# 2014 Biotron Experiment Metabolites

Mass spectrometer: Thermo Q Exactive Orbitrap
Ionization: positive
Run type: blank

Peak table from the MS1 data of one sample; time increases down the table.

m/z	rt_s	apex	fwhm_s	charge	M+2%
532.7938	60	4.7e4	1	-	-
222.9293	60	9.1e4	4	-	-
204.9187	60	3.9e4	2	-	-
350.8919	61	2.0e5	4	-	-
402.8356	61	9.4e4	4	-	-
192.0868	61	9.0e4	11	-	-
296.8821	61	7.3e4	5	-	-
323.9314	61	7.3e4	6	-	-
496.8222	61	6.7e4	4	-	-
314.8496	61	1.8e5	5	-	-
174.0762	61	1.1e5	12	-	-
174.1605	61	9.5e4	6	-	-
286.8547	61	7.6e4	6	-	-
264.0041	61	6.7e4	2	-	-
161.1288	61	6.0e4	3	-	-
234.1337	61	5.8e4	3	-	-
156.0425	61	4.9e4	3	-	-
446.8083	61	4.8e4	4	-	-
281.8999	61	4.4e4	4	-	-
418.8793	61	4.1e4	1	-	-
238.9074	61	4.0e4	2	-	-
470.8240	61	4.0e4	2	-	-
187.9468	61	3.8e4	2	-	-
184.9351	61	3.3e4	2	-	-
116.0823	61	3.3e4	4	-	-
90.9774	61	2.1e5	3	-	-
152.0919	61	1.8e5	5	-	-
288.9217	61	1.4e5	2	-	-
339.9036	61	1.1e5	5	-	-
304.8942	61	8.5e4	2	-	-
316.8878	61	7.0e4	5	-	-
196.0692	61	5.1e4	2	-	-
162.1126	61	4.5e4	5	-	-
142.9484	61	4.1e4	1	-	-
350.8491	61	3.7e4	2	-	-
185.9334	61	3.6e4	2	-	-
238.9456	61	3.5e4	2	-	-
232.1180	61	3.4e4	3	-	-
444.8071	62	1.7e5	5	-	-
139.0980	62	1.3e5	3	-	-
164.0797	62	8.7e4	3	-	-
382.8375	62	7.6e4	3	-	-
332.8606	62	6.7e4	8	-	-
180.0870	62	6.6e4	12	-	-
220.0815	62	6.4e4	10	-	-
434.8519	62	4.7e4	2	-	-
204.1232	62	4.4e4	4	-	-
355.8758	62	5.4e4	9	-	-
160.9292	62	5.0e4	2	-	-
140.0709	62	4.8e4	7	-	-
158.0450	62	3.2e4	2	-	-
126.0778	62	2.1e5	63	-	-
240.9098	62	3.5e4	1	-	-
416.8130	62	3.1e4	2	-	-
304.9018	63	4.3e4	3	-	-
202.1438	63	3.1e4	3	-	-
129.0550	63	1.0e5	3	-	-
256.8822	63	1.0e5	3	-	-
336.8024	63	9.7e4	8	-	-
410.8311	63	6.8e4	3	-	-
183.9854	63	6.2e4	4	-	-
279.8981	63	5.5e4	2	-	-
106.0867	63	5.2e4	1	-	-
366.7983	63	4.0e4	5	-	-
198.1237	63	2.2e5	4	-	-
176.9805	63	1.4e5	7	-	-
126.9246	63	1.4e5	3	-	-
151.9377	63	7.9e4	4	-	-
295.8705	63	6.8e4	3	-	-
288.8914	63	6.7e4	9	-	-
108.9144	63	6.2e4	4	-	-
238.8719	63	5.5e4	2	-	-
184.1084	63	5.0e4	3	-	-
288.9289	63	5.0e4	2	-	-
291.8844	63	4.7e4	4	-	-
117.0663	63	4.5e4	10	-	-
156.0771	63	4.5e4	4	-	-
174.9534	63	4.4e4	2	-	-
76.0765	63	4.3e4	2	-	-
160.0606	63	3.9e4	4	-	-
272.8547	63	3.6e4	2	-	-
110.0092	63	3.3e4	1	-	-
172.9566	64	1.5e5	4	-	-
131.9301	64	5.4e4	3	-	-
199.9965	64	4.9e4	6	-	-
238.1660	64	4.3e4	4	-	-
181.0257	64	1.3e5	2	-	-
177.1348	64	1.1e5	3	-	-
157.0866	64	1.0e5	13	-	-
120.1024	64	6.7e4	3	-	-
199.1694	64	5.4e4	12	-	-
183.0237	64	4.9e4	1	-	-
259.8939	64	4.7e4	7	-	-
153.0549	64	3.4e4	2	-	-
285.8934	64	1.2e5	8	-	-
364.7972	64	8.6e4	8	-	-
171.1379	64	5.8e4	11	-	-
205.9750	65	1.9e5	6	-	-
150.1126	65	8.4e4	3	-	-
141.9542	65	7.6e4	6	-	-
303.9042	65	7.0e4	9	-	-
217.1073	65	5.5e4	6	-	-
141.9780	65	5.3e4	2	-	-
120.0659	65	4.3e4	3	-	-
228.9611	65	4.0e4	3	-	-
146.0012	65	4.0e4	3	-	-
277.9045	65	3.2e4	3	-	-
230.9569	65	7.4e4	8	-	-
173.0815	65	4.5e4	6	-	-
138.9539	65	4.1e4	5	-	-
179.0354	65	1.2e5	2	-	-
90.0920	65	1.1e5	3	-	-
134.1178	65	8.2e4	3	-	-
210.9502	65	6.4e4	11	-	-
263.8761	65	6.2e4	8	-	-
212.9464	65	5.5e4	7	-	-
286.8913	65	5.4e4	6	-	-
99.0923	65	5.0e4	2	-	-
139.0392	66	1.1e5	7	-	-
183.9844	66	9.1e4	2	-	-
90.0669	66	8.0e4	2	-	-
85.0655	66	3.9e4	3	-	-
267.0383	66	1.8e5	3	-	-
200.1131	66	1.5e5	2	-	-
164.1284	66	1.1e5	3	-	-
160.0225	66	1.1e5	7	-	-
220.8910	66	9.8e4	4	-	-
198.0972	66	9.6e4	3	-	-
147.0652	66	8.7e4	6	-	-
151.9832	66	7.9e4	6	-	-
119.0609	66	6.7e4	7	-	-
323.8877	66	6.3e4	4	-	-
172.0606	66	5.1e4	11	-	-
96.0563	66	4.8e4	9	-	-
139.5200	66	4.2e4	2	-	-
140.5390	66	1.9e5	2	-	-
129.0550	66	1.4e5	4	-	-
165.0760	66	1.1e5	2	-	-
203.0523	66	9.1e4	3	-	-
116.0111	66	8.4e4	5	-	-
136.9959	66	6.2e4	6	-	-
142.0034	66	5.4e4	4	-	-
95.0610	66	4.0e4	3	-	-
175.0574	67	1.4e5	2	-	-
253.0001	67	1.1e5	3	-	-
123.0444	67	7.4e4	8	-	-
280.9951	67	6.9e4	4	-	-
238.9016	67	6.1e4	4	-	-
237.0283	67	5.7e4	2	-	-
91.0282	67	4.7e4	4	-	-
170.1025	67	4.5e4	1	-	-
153.0759	67	1.1e5	3	-	-
174.1968	67	5.5e4	4	-	-
87.0560	67	4.9e4	4	-	-
235.9622	67	4.4e4	4	-	-
172.1527	67	4.4e4	8	-	-
148.0608	67	3.9e4	2	-	-
290.9222	67	3.9e4	6	-	-
74.9536	67	1.7e5	6	-	-
201.9909	67	1.3e5	7	-	-
160.9642	67	1.1e5	4	-	-
241.9736	67	8.5e4	5	-	-
246.8618	67	8.1e4	8	-	-
214.9242	67	7.9e4	4	-	-
268.8909	67	6.9e4	3	-	-
129.1027	67	6.0e4	2	-	-
246.9528	67	5.6e4	4	-	-
215.9227	67	4.7e4	3	-	-
185.9551	67	4.2e4	3	-	-
185.9688	68	1.4e5	7	-	-
176.9497	68	8.6e4	4	-	-
115.0507	68	6.7e4	11	-	-
125.0236	68	6.5e4	7	-	-
280.8882	68	6.3e4	8	-	-
201.9722	68	6.2e4	7	-	-
261.1849	68	5.3e4	6	-	-
213.9411	68	5.2e4	3	-	-
244.9146	68	4.8e4	3	-	-
281.8864	68	4.8e4	8	-	-
237.9404	68	4.7e4	3	-	-
119.9757	68	4.0e4	7	-	-
190.9629	68	2.2e5	5	-	-
339.8601	68	1.7e5	4	-	-
153.9562	68	1.6e5	6	-	-
83.0223	68	1.5e5	4	-	-
88.0512	68	1.4e5	2	-	-
165.9485	68	1.4e5	6	-	-
168.9638	68	9.8e4	5	-	-
181.9512	68	9.5e4	7	-	-
159.1494	68	8.4e4	9	-	-
135.9457	68	8.3e4	6	-	-
186.9561	68	7.3e4	5	-	-
163.9401	68	7.3e4	6	-	-
180.9636	68	7.0e4	9	-	-
72.9375	68	6.3e4	6	-	-
114.9714	68	6.3e4	4	-	-
125.0028	68	5.9e4	4	-	-
91.0581	68	5.7e4	6	-	-
142.9482	68	5.5e4	4	-	-
262.8772	68	5.4e4	7	-	-
